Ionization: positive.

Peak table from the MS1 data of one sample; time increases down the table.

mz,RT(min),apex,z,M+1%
595.598,16.41,2.3e1,-,-
548.520,16.41,2.1e1,-,-
102.089,16.41,2.1e1,-,-
1194.813,16.41,5.1e0,-,-
565.543,16.41,2.3e1,-,-
647.621,16.41,1.8e1,-,-
142.104,16.41,1.0e1,-,-
632.605,16.42,4.2e1,-,-
664.671,16.42,2.4e1,-,-
672.635,16.42,2.3e1,-,-
652.669,16.42,1.8e1,-,-
576.546,16.43,2.8e1,-,-
650.669,16.44,3.0e1,-,-
540.549,16.44,2.5e1,-,-
359.230,16.44,1.3e1,-,-
100.008,16.44,1.0e1,-,-
593.578,16.45,2.2e1,-,-
633.618,16.45,1.6e1,-,-
171.151,16.45,1.4e1,-,-
590.563,16.46,3.0e1,-,-
702.681,16.46,1.2e1,-,-
494.806,16.46,1.0e1,-,-
522.510,16.46,2.9e1,-,-
136.022,16.46,1.4e1,-,-
145.953,16.46,1.2e1,-,-
530.455,16.46,1.0e1,-,-
604.571,16.47,3.8e1,-,-
596.620,16.47,3.0e1,-,-
616.568,16.47,2.1e1,-,-
547.476,16.47,1.2e1,-,-
157.083,16.47,1.0e1,-,-
557.585,16.47,8.1e0,-,-
592.571,16.48,4.2e1,-,-
564.553,16.48,3.7e1,-,-
139.993,16.48,3.2e1,-,-
510.513,16.48,2.3e1,-,-
628.567,16.48,1.9e1,-,-
715.182,16.48,1.0e1,-,-
624.200,16.49,4.2e1,-,-
636.639,16.49,2.9e1,-,-
538.522,16.49,2.7e1,-,-
498.504,16.49,1.1e1,-,-
228.197,16.49,1.0e1,-,-
638.665,16.50,1.9e1,-,-
664.678,16.50,1.5e1,-,-
129.992,16.50,1.1e1,-,-
103.960,16.51,2.4e1,-,-
524.527,16.51,2.0e1,-,-
140.998,16.51,1.8e1,-,-
102.071,16.51,1.4e1,-,-
611.647,16.51,1.2e1,-,-
619.432,16.51,1.0e1,-,-
273.167,16.52,3.5e1,-,-
638.204,16.52,1.5e1,-,-
528.551,16.52,1.2e1,-,-
141.961,16.52,3.2e1,-,-
650.649,16.52,2.5e1,-,-
140.994,16.52,1.4e1,-,-
564.542,16.53,3.5e1,-,-
580.571,16.53,3.5e1,-,-
622.627,16.53,3.3e1,-,-
625.206,16.53,2.6e1,-,-
539.540,16.53,1.6e1,-,-
145.956,16.53,1.3e1,-,-
500.517,16.53,1.2e1,-,-
257.138,16.53,7.1e0,-,-
590.572,16.54,2.6e1,-,-
538.545,16.54,2.2e1,-,-
339.347,16.54,1.3e1,-,-
707.630,16.54,8.1e0,-,-
493.447,16.54,7.8e0,-,-
646.629,16.55,2.8e1,-,-
103.956,16.55,2.4e1,-,-
610.610,16.55,2.3e1,-,-
597.609,16.55,1.6e1,-,-
537.524,16.55,1.4e1,-,-
555.557,16.55,1.3e1,-,-
569.573,16.55,1.1e1,-,-
673.628,16.55,1.0e1,-,-
111.522,16.55,9.9e0,-,-
142.096,16.55,9.1e0,-,-
112.111,16.55,6.5e0,-,-
413.273,16.56,2.8e1,-,-
652.574,16.56,1.0e1,-,-
705.688,16.56,8.1e0,-,-
664.666,16.57,2.0e1,-,-
339.342,16.57,1.4e1,-,-
531.375,16.57,1.0e1,-,-
315.176,16.57,8.5e0,-,-
568.577,16.57,3.8e1,-,-
660.641,16.57,1.9e1,-,-
147.934,16.57,1.9e1,-,-
650.661,16.57,1.9e1,-,-
547.505,16.57,1.5e1,-,-
301.155,16.57,1.2e1,-,-
524.516,16.58,2.6e1,-,-
526.546,16.58,2.3e1,-,-
139.992,16.58,2.2e1,-,-
535.495,16.58,1.3e1,-,-
542.568,16.58,1.3e1,-,-
182.191,16.59,3.3e1,-,-
578.570,16.59,3.3e1,-,-
487.371,16.59,2.0e1,-,-
149.936,16.59,1.5e1,-,-
438.388,16.59,7.1e0,-,-
634.630,16.60,2.4e1,-,-
661.647,16.60,1.7e1,-,-
229.143,16.61,1.9e1,-,-
540.550,16.61,1.9e1,-,-
645.605,16.61,1.0e1,-,-
596.603,16.62,3.1e1,-,-
549.514,16.62,2.0e1,-,-
649.621,16.62,2.0e1,-,-
444.333,16.62,1.1e1,-,-
565.552,16.63,1.7e1,-,-
704.722,16.63,1.5e1,-,-
612.182,16.63,1.4e1,-,-
112.084,16.63,1.4e1,-,-
592.580,16.63,3.4e1,-,-
718.742,16.63,8.1e0,-,-
594.581,16.64,3.4e1,-,-
620.589,16.65,3.2e1,-,-
590.561,16.65,2.6e1,-,-
105.955,16.65,1.6e1,-,-
560.512,16.65,1.2e1,-,-
186.979,16.65,1.0e1,-,-
611.185,16.66,1.4e1,-,-
578.562,16.67,3.7e1,-,-
618.584,16.67,2.5e1,-,-
604.591,16.67,2.2e1,-,-
142.096,16.67,1.0e1,-,-
634.616,16.68,2.6e1,-,-
520.488,16.68,1.6e1,-,-
734.751,16.68,5.1e0,-,-
581.582,16.68,2.4e1,-,-
595.597,16.68,2.3e1,-,-
628.573,16.68,1.7e1,-,-
149.932,16.68,1.3e1,-,-
534.488,16.68,1.2e1,-,-
226.955,16.68,1.0e1,-,-
578.570,16.69,3.0e1,-,-
406.323,16.69,1.6e1,-,-
619.458,16.70,1.9e1,-,-
487.366,16.70,1.7e1,-,-
259.162,16.70,1.3e1,-,-
485.384,16.70,1.0e1,-,-
641.554,16.70,7.1e0,-,-
527.439,16.70,7.1e0,-,-
147.938,16.71,1.5e1,-,-
512.508,16.71,1.1e1,-,-
612.528,16.71,1.0e1,-,-
596.602,16.72,2.9e1,-,-
674.649,16.72,2.1e1,-,-
112.014,16.72,2.0e1,-,-
616.563,16.72,1.9e1,-,-
565.542,16.72,1.7e1,-,-
670.627,16.72,1.2e1,-,-
506.475,16.72,1.1e1,-,-
592.573,16.73,3.6e1,-,-
129.990,16.73,2.0e1,-,-
574.536,16.73,1.8e1,-,-
471.334,16.73,5.1e0,-,-
170.100,16.74,1.4e1,-,-
580.580,16.74,3.2e1,-,-
576.552,16.74,2.3e1,-,-
648.644,16.74,2.3e1,-,-
536.510,16.74,2.0e1,-,-
674.659,16.74,1.7e1,-,-
112.088,16.74,1.4e1,-,-
184.987,16.74,1.4e1,-,-
124.086,16.74,1.4e1,-,-
556.610,16.74,1.0e1,-,-
667.695,16.74,8.7e0,-,-
654.691,16.74,7.1e0,-,-
304.972,16.74,7.1e0,-,-
662.646,16.75,2.1e1,-,-
579.571,16.75,2.0e1,-,-
940.578,16.75,1.3e1,-,-
573.474,16.75,1.2e1,-,-
497.481,16.75,8.1e0,-,-
594.578,16.76,3.7e1,-,-
618.593,16.76,2.9e1,-,-
158.967,16.76,1.0e1,-,-
498.501,16.77,1.1e1,-,-
540.537,16.78,1.9e1,-,-
102.086,16.78,1.7e1,-,-
250.183,16.78,1.3e1,-,-
537.522,16.78,1.3e1,-,-
111.520,16.78,4.1e0,-,-
576.538,16.79,3.1e1,-,-
676.655,16.79,2.3e1,-,-
436.343,16.79,1.9e1,-,-
506.467,16.79,1.7e1,-,-
229.141,16.79,1.4e1,-,-
690.672,16.79,2.1e1,-,-
658.629,16.79,1.9e1,-,-
597.621,16.79,1.6e1,-,-
273.170,16.80,4.1e1,-,-
592.581,16.80,2.8e1,-,-
624.635,16.80,2.1e1,-,-
546.489,16.80,1.5e1,-,-
715.190,16.80,8.1e0,-,-
571.621,16.80,4.1e0,-,-
496.479,16.81,2.0e1,-,-
170.098,16.81,1.6e1,-,-
626.656,16.81,1.3e1,-,-
519.460,16.81,1.0e1,-,-
720.728,16.81,9.9e0,-,-
243.116,16.81,5.1e0,-,-
582.581,16.82,2.5e1,-,-
136.020,16.82,1.1e1,-,-
557.079,16.82,7.6e0,-,-
102.130,16.83,3.6e1,-,-
578.556,16.83,3.4e1,-,-
542.125,16.83,3.0e1,-,-
540.171,16.83,2.2e1,-,-
650.659,16.83,2.0e1,-,-
487.369,16.83,1.9e1,-,-
608.615,16.84,3.6e1,-,-
566.561,16.84,3.3e1,-,-
648.655,16.84,2.2e1,-,-
157.082,16.84,1.2e1,-,-
684.626,16.84,1.1e1,-,-
604.575,16.84,3.1e1,-,-
605.570,16.84,2.3e1,-,-
392.284,16.84,1.5e1,-,-
503.429,16.84,9.1e0,-,-
618.591,16.85,3.0e1,-,-
630.579,16.85,2.1e1,-,-
273.164,16.86,3.2e1,-,-
590.563,16.86,3.1e1,-,-
646.616,16.86,2.6e1,-,-
660.641,16.87,2.4e1,-,-
524.518,16.87,2.3e1,-,-
589.547,16.87,2.0e1,-,-
626.534,16.87,1.2e1,-,-
657.602,16.87,1.2e1,-,-
124.086,16.87,1.1e1,-,-
479.427,16.87,8.6e0,-,-
552.551,16.88,3.1e1,-,-
508.493,16.88,1.6e1,-,-
136.029,16.88,1.2e1,-,-
149.929,16.88,1.1e1,-,-
436.355,16.88,8.3e0,-,-
103.959,16.89,2.7e1,-,-
593.464,16.89,2.3e1,-,-
631.590,16.89,1.8e1,-,-
686.634,16.89,1.4e1,-,-
708.672,16.89,8.1e0,-,-
182.188,16.90,2.5e1,-,-
141.954,16.90,9.1e0,-,-
564.546,16.90,3.0e1,-,-
576.554,16.90,2.5e1,-,-
129.988,16.90,1.5e1,-,-
112.014,16.90,1.2e1,-,-
149.934,16.90,1.1e1,-,-
507.460,16.90,1.1e1,-,-
498.493,16.90,1.0e1,-,-
279.153,16.90,8.1e0,-,-
142.100,16.90,7.1e0,-,-
578.573,16.91,2.9e1,-,-
619.600,16.91,1.9e1,-,-
587.530,16.91,1.7e1,-,-
477.420,16.91,5.1e0,-,-
146.986,16.92,3.9e1,-,-
586.531,16.92,2.1e1,-,-
136.018,16.92,1.0e1,-,-
707.466,16.92,9.1e0,-,-
513.519,16.92,7.6e0,-,-
391.286,16.93,3.9e1,-,-
590.551,16.93,2.7e1,-,-
548.517,16.93,2.2e1,-,-
443.331,16.93,1.8e1,-,-
425.205,16.93,1.3e1,-,-
229.139,16.93,1.0e1,-,-
619.429,16.93,1.0e1,-,-
173.082,16.93,8.6e0,-,-
648.640,16.94,3.5e1,-,-
588.535,16.94,2.0e1,-,-
535.487,16.94,1.7e1,-,-
525.519,16.94,1.6e1,-,-
606.597,16.95,3.3e1,-,-
577.542,16.95,2.3e1,-,-
621.618,16.95,2.1e1,-,-
740.706,16.95,9.1e0,-,-
536.529,16.96,1.8e1,-,-
534.502,16.96,1.8e1,-,-
649.654,16.96,1.7e1,-,-
509.469,16.96,1.4e1,-,-
597.615,16.97,1.3e1,-,-
583.504,16.98,1.9e1,-,-
609.604,16.98,1.7e1,-,-
697.656,16.99,3.6e1,-,-
229.206,16.99,3.1e1,-,-
249.169,17.00,3.0e1,-,-
294.176,17.00,2.2e1,-,-
526.438,17.00,1.4e1,-,-
211.170,17.01,3.5e1,-,-
374.308,17.01,3.4e1,-,-
391.281,17.01,3.3e1,-,-
303.305,17.01,3.3e1,-,-
376.322,17.01,2.4e1,-,-
613.539,17.01,1.6e1,-,-
103.955,17.01,1.6e1,-,-
294.152,17.01,1.2e1,-,-
209.154,17.01,2.8e1,-,-
175.146,17.01,2.6e1,-,-
191.140,17.01,2.4e1,-,-
337.743,17.01,2.4e1,-,-
628.545,17.01,1.2e1,-,-
184.988,17.03,8.1e0,-,-
582.589,17.04,3.3e1,-,-
571.485,17.04,1.6e1,-,-
536.510,17.05,2.3e1,-,-
568.579,17.06,2.9e1,-,-
579.553,17.06,2.8e1,-,-
549.510,17.06,2.1e1,-,-
393.296,17.06,2.1e1,-,-
673.625,17.06,1.5e1,-,-
525.510,17.06,1.1e1,-,-
685.644,17.06,1.1e1,-,-
124.087,17.06,9.1e0,-,-
182.189,17.06,3.1e1,-,-
149.933,17.06,1.4e1,-,-
646.613,17.07,3.5e1,-,-
589.539,17.07,2.5e1,-,-
111.022,17.07,1.5e1,-,-
112.020,17.07,6.1e0,-,-
399.315,17.08,3.6e1,-,-
570.455,17.08,2.6e1,-,-
129.991,17.08,2.1e1,-,-
226.955,17.08,2.0e1,-,-
545.479,17.08,1.3e1,-,-
616.574,17.09,2.7e1,-,-
644.608,17.09,2.7e1,-,-
517.439,17.09,8.2e0,-,-
554.563,17.10,3.6e1,-,-
562.530,17.10,3.3e1,-,-
706.694,17.10,2.1e1,-,-
521.480,17.10,2.0e1,-,-
540.547,17.11,2.4e1,-,-
560.511,17.11,2.2e1,-,-
537.505,17.11,1.9e1,-,-
149.024,17.11,1.3e1,-,-
636.642,17.12,4.2e1,-,-
576.542,17.12,3.3e1,-,-
548.504,17.12,2.9e1,-,-
612.546,17.12,2.1e1,-,-
544.479,17.12,1.2e1,-,-
540.535,17.12,2.8e1,-,-
607.590,17.12,2.8e1,-,-
704.725,17.12,1.8e1,-,-
696.483,17.12,1.3e1,-,-
844.640,17.12,9.1e0,-,-
618.589,17.13,3.4e1,-,-
604.586,17.13,3.1e1,-,-
658.624,17.13,2.4e1,-,-
542.572,17.13,1.3e1,-,-
473.344,17.13,6.1e0,-,-
649.631,17.14,2.4e1,-,-
680.486,17.15,3.1e1,-,-
664.680,17.15,2.5e1,-,-
589.522,17.15,2.0e1,-,-
102.089,17.15,1.7e1,-,-
689.653,17.15,1.5e1,-,-
658.501,17.15,1.3e1,-,-
568.566,17.16,3.7e1,-,-
609.605,17.16,3.0e1,-,-
547.484,17.16,2.7e1,-,-
567.549,17.16,2.7e1,-,-
526.436,17.16,2.1e1,-,-
585.521,17.16,1.4e1,-,-
170.098,17.16,1.2e1,-,-
186.150,17.16,1.0e1,-,-
522.497,17.17,2.7e1,-,-
667.668,17.17,1.5e1,-,-
720.732,17.17,1.5e1,-,-
498.490,17.17,1.4e1,-,-
579.566,17.17,2.9e1,-,-
602.549,17.17,2.6e1,-,-
419.323,17.17,2.4e1,-,-
510.494,17.17,2.0e1,-,-
519.472,17.17,1.4e1,-,-
536.519,17.18,2.5e1,-,-
531.382,17.18,2.3e1,-,-
560.514,17.18,2.3e1,-,-
691.669,17.18,1.7e1,-,-
129.992,17.18,1.7e1,-,-
569.487,17.18,1.7e1,-,-
469.921,17.18,8.1e0,-,-
690.677,17.19,3.2e1,-,-
574.523,17.19,3.0e1,-,-
642.595,17.19,2.0e1,-,-
728.708,17.19,1.5e1,-,-
171.144,17.19,1.0e1,-,-
582.591,17.20,3.9e1,-,-
578.564,17.20,3.6e1,-,-
684.201,17.20,3.6e1,1,65
610.619,17.20,3.5e1,-,-
217.105,17.20,3.3e1,-,-
